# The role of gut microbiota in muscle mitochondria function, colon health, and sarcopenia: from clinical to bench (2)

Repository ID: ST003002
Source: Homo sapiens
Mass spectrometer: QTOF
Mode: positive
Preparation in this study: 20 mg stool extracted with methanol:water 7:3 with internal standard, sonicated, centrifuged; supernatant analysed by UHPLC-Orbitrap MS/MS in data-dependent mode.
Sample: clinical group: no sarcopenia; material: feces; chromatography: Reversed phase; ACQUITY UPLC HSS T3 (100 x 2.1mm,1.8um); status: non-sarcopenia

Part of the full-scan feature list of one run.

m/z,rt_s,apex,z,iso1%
262.979,41,5.2e3,1,12
329.007,41,5.0e3,1,17
568.995,41,1.3e3,-,-
486.993,41,1.2e3,-,-
104.993,41,1.1e4,-,-
344.981,41,5.7e3,1,15
411.009,41,1.9e3,-,-
493.012,41,1.6e3,-,-
268.998,42,7.3e3,1,6
186.995,42,3.0e3,-,-
508.986,42,3.0e3,1,21
426.984,42,2.6e3,1,22
202.969,42,2.1e3,-,-
366.975,42,2.1e3,-,-
351.001,42,1.5e3,-,-
590.988,42,1.4e3,1,26
433.003,42,1.1e3,-,-
284.972,42,9.2e3,1,5
360.955,42,4.7e3,1,15
136.940,42,4.3e3,-,-
524.960,42,3.3e3,1,20
300.946,42,2.9e3,-,-
376.929,42,2.9e3,-,-
442.958,42,2.0e3,1,20
448.977,42,2.0e3,-,-
382.949,42,1.6e3,-,-
464.951,42,1.6e3,-,-
218.943,42,1.5e3,-,-
540.935,42,1.3e3,-,-
530.980,42,1.3e3,-,-
606.963,42,1.3e3,-,-
278.952,43,4.3e3,1,21
188.176,45,2.0e4,1,6
210.157,46,1.7e3,-,-
145.170,46,1.0e4,-,-
86.097,46,2.4e3,-,-
360.955,46,1.7e3,-,-
136.940,47,1.6e3,-,-
284.972,47,1.5e3,-,-
203.087,48,9.8e3,1,7
235.202,48,3.6e4,1,9
178.024,48,1.3e3,-,-
225.160,48,1.2e3,-,-
104.108,49,1.7e5,1,4
94.065,49,3.5e4,1,5
170.058,49,1.9e4,1,4
154.084,49,1.7e4,1,4
285.178,49,1.2e4,1,10
187.113,49,7.7e3,-,-
301.153,49,5.3e3,-,-
162.050,49,2.8e3,-,-
247.202,49,2.7e3,-,-
136.048,49,2.2e3,-,-
182.058,49,2.1e3,-,-
260.053,49,1.5e3,-,-
138.092,49,1.2e3,-,-
265.112,49,3.2e4,1,10
122.072,49,1.8e4,1,6
188.176,49,1.6e4,-,-
396.206,49,1.4e4,1,14
179.147,49,7.0e3,-,-
114.067,49,5.6e3,-,-
144.048,49,4.5e3,-,-
131.118,49,3.6e3,-,-
124.024,49,2.6e3,-,-
166.084,49,2.4e3,-,-
244.079,49,2.0e3,-,-
87.044,49,2.0e3,-,-
253.166,49,1.7e3,-,-
108.081,49,1.6e3,-,-
287.244,49,1.5e3,-,-
81.045,49,1.2e3,-,-
150.092,49,1.2e3,-,-
165.131,50,5.4e4,1,4
132.102,50,4.7e4,1,4
118.086,50,4.0e4,1,4
146.118,50,3.8e4,1,4
101.060,50,2.1e4,1,3
100.076,50,1.5e4,1,6
144.102,50,9.0e3,1,7
194.118,50,4.8e3,1,15
55.055,50,2.4e3,-,-
141.066,50,2.2e3,-,-
114.092,50,2.0e3,-,-
110.061,50,1.8e3,-,-
291.227,50,1.3e3,-,-
138.055,50,1.2e3,-,-
123.055,50,1.2e3,-,-
160.134,50,1.4e5,1,5
230.187,50,4.0e4,1,7
72.081,50,2.1e4,-,-
145.134,50,3.3e3,-,-
601.172,50,1.6e3,1,30
246.181,50,1.6e3,-,-
229.155,51,1.2e4,1,9
245.150,51,5.3e3,-,-
518.244,51,5.1e3,1,19
241.155,51,1.7e3,-,-
220.119,51,1.4e3,-,-
128.107,51,1.2e3,-,-
